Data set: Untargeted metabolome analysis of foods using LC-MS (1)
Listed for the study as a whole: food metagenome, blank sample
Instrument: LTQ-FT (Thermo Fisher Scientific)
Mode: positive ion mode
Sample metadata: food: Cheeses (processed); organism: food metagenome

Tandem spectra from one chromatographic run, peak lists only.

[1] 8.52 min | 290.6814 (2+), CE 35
strong (>30%): 281.865

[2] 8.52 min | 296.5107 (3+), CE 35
strong (>30%): 285.295 290.957 380.464
medium (5-30%): 147.047 216.225 249.188 279.291 284.650 311.724 312.399 353.903 362.869 371.678 372.370 412.261
weak (<5%): 458.394

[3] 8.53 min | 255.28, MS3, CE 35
strong (>30%): 246.277
weak (<5%): 226.179

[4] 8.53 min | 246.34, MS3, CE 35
strong (>30%): 128.933 226.222 237.852
medium (5-30%): 83.913 109.790 130.071 191.024 219.055 229.234 231.279 232.144

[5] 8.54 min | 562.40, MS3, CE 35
strong (>30%): 266.080 416.361
medium (5-30%): 168.015 226.103 248.277 279.092 284.130 394.427 398.427 434.361 544.415

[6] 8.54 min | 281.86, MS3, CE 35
strong (>30%): 246.281
medium (5-30%): 128.991 140.976 169.043 197.765 231.091 266.243 272.922
weak (<5%): 189.131

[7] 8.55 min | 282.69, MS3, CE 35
strong (>30%): 246.684
medium (5-30%): 129.065 168.904 189.640 232.061 264.836 266.128 267.205
weak (<5%): 197.882

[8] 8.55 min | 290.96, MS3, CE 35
strong (>30%): 130.126 147.103 216.201 249.187 279.290 280.317
medium (5-30%): 100.753 109.939 130.975 137.786 155.929 183.260 221.433 235.323 247.972 259.305 267.498 275.937 285.168
weak (<5%): 84.105

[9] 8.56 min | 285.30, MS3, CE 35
strong (>30%): 279.293
medium (5-30%): 216.290 270.009
weak (<5%): 250.057

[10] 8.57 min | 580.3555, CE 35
strong (>30%): 562.522
medium (5-30%): 231.110 266.138 279.218 284.146 297.150 394.408 412.286 416.322 452.426 545.476 568.310
weak (<5%): 345.238

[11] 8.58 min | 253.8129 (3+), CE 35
strong (>30%): 238.874 248.145 298.348 307.223 311.840 316.388
medium (5-30%): 110.041 129.984 147.006 235.093 242.295 289.365 303.407 307.918 458.360 459.421 476.433
weak (<5%): 102.030 372.097

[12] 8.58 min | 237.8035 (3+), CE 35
strong (>30%): 221.925 290.798
medium (5-30%): 215.988 231.860 255.245 281.834 319.896
weak (<5%): 246.188
